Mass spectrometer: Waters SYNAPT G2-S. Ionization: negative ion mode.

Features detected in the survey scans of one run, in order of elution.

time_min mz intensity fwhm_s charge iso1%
3.71 555.044 4.6e2 4 - -
3.71 157.014 4.0e2 8 - -
3.71 441.108 2.9e2 11 - -
3.73 113.024 5.0e3 6 - -
3.73 516.093 3.2e3 6 - -
3.73 553.043 2.9e3 8 - -
3.73 307.134 2.4e3 6 - -
3.73 241.087 2.1e3 4 - -
3.73 175.098 1.9e3 4 - -
3.73 859.236 1.4e3 4 - -
3.73 657.020 1.3e3 4 - -
3.73 568.000 1.0e3 4 - -
3.73 455.076 8.3e2 4 - -
3.73 267.124 8.0e2 9 - -
3.75 321.011 2.7e3 32 1 18
3.75 622.196 1.9e3 3 1 28
3.75 399.167 1.7e3 5 - -
3.75 435.226 6.2e2 7 - -
3.75 339.110 3.4e2 19 - -
3.75 360.150 3.3e2 26 - -
3.76 319.140 1.0e3 4 - -
3.76 625.143 7.1e2 13 - -
3.76 439.162 6.1e2 5 - -
3.76 207.012 5.6e2 10 - -
3.76 665.286 5.4e2 5 - -
3.76 355.954 3.5e2 4 - -
3.76 226.030 3.4e2 15 - -
3.76 162.023 3.1e2 28 - -
3.78 658.181 3.4e3 4 1 32
3.78 303.992 3.3e3 5 1 28
3.78 462.054 3.0e3 4 1 47
3.78 551.074 2.5e3 4 1 26
3.78 409.142 1.9e3 4 - -
3.78 311.148 9.2e2 4 - -
3.78 331.140 9.2e2 5 - -
3.78 339.989 8.7e2 5 - -
3.78 415.198 8.5e2 4 - -
3.78 473.073 8.3e2 3 - -
3.78 271.156 8.3e2 4 - -
3.78 131.049 7.5e2 4 - -
3.78 352.023 6.4e2 9 - -
3.78 158.061 5.1e2 4 - -
3.78 443.192 5.1e2 4 1 38
3.78 636.188 4.5e2 5 - -
3.78 354.037 3.0e2 18 - -
3.78 405.215 3.0e2 5 - -
3.80 545.058 5.1e3 5 1 28
3.80 567.044 2.4e3 4 1 19
3.80 674.152 2.1e3 3 - -
3.80 327.109 1.1e3 4 - -
3.80 616.277 1.0e3 3 - -
3.80 405.178 9.7e2 5 - -
3.80 509.169 8.2e2 7 - -
3.80 346.134 6.2e2 12 - -
3.80 637.143 5.7e2 7 1 47
3.80 179.071 4.6e2 4 - -
3.80 385.151 4.1e2 12 - -
3.82 379.214 5.2e3 4 - -
3.82 271.062 4.0e3 8 1 23
3.82 383.172 3.1e3 4 - -
3.82 193.035 2.3e3 4 - -
3.82 253.119 2.0e3 4 - -
3.82 865.219 1.2e3 9 1 87
3.82 469.077 1.0e3 3 - -
3.82 660.148 7.8e2 4 - -
3.83 351.018 3.6e3 18 1 16
3.83 547.148 2.3e3 8 1 35
3.83 801.301 1.3e3 7 - -
3.83 269.139 8.1e2 4 - -
3.83 887.201 6.8e2 6 - -
3.83 645.114 5.2e2 6 - -
3.83 227.129 4.2e2 7 - -
3.85 113.024 4.9e3 6 - -
3.85 241.087 3.4e3 6 - -
3.85 242.140 3.4e3 6 - -
3.85 399.109 1.8e3 6 - -
3.85 977.182 1.1e3 6 - -
3.85 121.029 8.0e2 7 - -
3.85 176.028 5.5e2 5 - -
3.85 281.104 4.9e2 28 - -
3.85 103.003 4.8e2 8 - -
3.88 851.244 4.9e3 4 - -
3.88 439.102 4.5e3 7 1 22
3.88 873.205 3.3e3 5 1 46
3.88 485.108 3.1e3 7 1 26
3.88 517.046 2.9e3 5 1 30
3.88 553.044 2.7e3 6 - -
3.88 807.348 1.7e3 6 1 48
3.88 971.165 1.3e3 5 - -
3.88 501.073 1.1e3 6 - -
3.88 417.150 9.9e2 4 - -
3.88 135.044 9.1e2 6 - -
3.88 516.039 5.9e2 5 - -
3.88 450.182 3.7e2 6 - -
3.88 559.047 3.7e2 10 - -
3.88 879.211 3.2e2 11 - -
3.88 555.051 3.1e2 12 - -
3.90 348.149 3.7e3 10 1 21
3.90 531.084 3.5e3 5 - -
3.90 294.138 1.2e3 9 1 34
3.90 553.067 1.1e3 3 1 22
3.90 455.078 9.6e2 6 - -
3.90 651.004 8.4e2 7 - -
3.90 243.124 7.4e2 7 - -
3.90 555.043 4.4e2 11 - -
3.90 526.236 3.4e2 7 - -
3.90 421.167 3.2e2 11 - -
3.90 375.166 3.0e2 18 - -
3.91 447.132 2.5e3 4 1 32
3.91 186.113 2.4e3 4 - -
3.91 245.140 2.2e3 7 1 13
3.91 387.204 2.0e3 4 - -
3.91 287.150 9.0e2 8 - -
3.93 401.183 5.0e3 6 1 19
3.93 256.156 2.9e3 5 1 15
3.93 193.036 2.8e3 4 - -
3.93 353.034 1.4e3 20 - -
3.93 330.843 8.7e2 29 - -
3.93 481.140 7.2e2 4 - -
3.93 375.110 5.4e2 4 - -
3.93 268.121 4.6e2 11 - -
3.93 451.161 4.6e2 7 - -
3.93 521.134 3.8e2 5 - -
3.93 449.148 3.2e2 5 - -
3.95 285.182 3.3e3 5 1 17
3.95 447.095 2.2e3 5 - -
3.95 374.091 1.8e3 4 - -
3.95 399.167 1.8e3 4 - -
3.95 322.128 8.3e2 4 - -
3.95 325.094 6.9e2 4 - -
3.95 491.084 5.7e2 4 - -
3.95 359.128 5.7e2 6 - -
3.95 536.183 5.3e2 9 - -
3.95 218.905 4.8e2 10 - -
3.95 241.145 3.5e2 6 - -
3.96 403.198 1.1e3 6 - -
3.96 191.075 6.8e2 4 - -
3.96 499.152 2.9e2 4 - -
3.98 251.129 2.6e3 4 - -
3.98 603.071 1.5e3 4 - -
3.98 347.136 1.5e3 4 - -
3.98 199.098 1.2e3 4 - -
3.98 461.074 1.0e3 5 - -
3.98 254.856 6.7e2 10 - -
3.98 329.068 6.6e2 5 - -
3.98 232.875 6.0e2 9 - -
3.98 387.130 5.0e2 6 - -
3.98 311.024 4.6e2 5 - -
3.98 352.826 4.4e2 26 - -
3.98 336.859 4.0e2 35 - -
3.98 625.053 4.0e2 3 - -
3.98 241.053 3.0e2 18 - -
4.00 591.175 3.4e3 4 1 27
4.00 282.135 2.3e3 4 1 20
4.00 547.145 9.5e2 4 1 36
4.00 411.080 8.7e2 5 - -
4.00 689.143 6.3e2 4 - -
4.00 278.881 4.9e2 9 - -
4.00 489.143 3.6e2 4 - -
4.02 216.909 3.3e3 91 - -
4.02 503.121 2.8e3 6 1 26
4.02 154.022 2.0e3 29 - -
4.02 347.172 1.3e3 6 - -
4.02 475.090 1.0e3 6 1 36
4.02 349.188 8.0e2 6 - -
4.02 247.155 7.5e2 11 - -
4.02 270.135 6.8e2 6 - -
4.02 174.956 5.7e2 10 - -
4.02 287.187 5.1e2 17 - -
4.02 265.145 4.6e2 6 - -
4.02 315.194 4.4e2 4 - -
4.02 252.945 3.5e2 17 - -
4.02 186.931 3.0e2 13 - -
4.03 256.156 2.3e3 5 - -
4.03 593.188 1.2e3 6 1 37
4.03 342.240 8.5e2 5 - -
4.03 431.102 3.4e2 8 - -
4.06 465.199 4.6e3 5 - -
4.06 109.029 3.0e3 76 1 12
4.06 276.088 2.3e3 5 - -
4.06 135.008 2.0e3 33 1 11
4.06 361.186 8.4e2 10 - -
4.06 306.138 6.8e2 6 - -
4.06 316.123 5.7e2 7 - -
4.06 240.124 5.7e2 6 - -
4.06 260.874 5.6e2 8 - -
4.06 404.175 4.7e2 16 - -
4.06 607.132 3.9e2 12 - -
4.06 283.155 3.0e2 12 - -
4.08 447.131 5.1e3 5 1 24
4.08 323.013 3.3e3 7 - -
4.08 169.087 3.1e3 6 - -
4.08 307.048 2.4e3 6 - -
4.08 373.151 1.7e3 5 - -
4.08 413.149 1.3e3 5 - -
4.08 225.054 1.3e3 6 1 10
4.08 329.030 1.3e3 7 - -
4.08 337.977 1.2e3 6 1 34
4.08 577.159 1.0e3 7 - -
4.08 344.995 9.1e2 5 - -
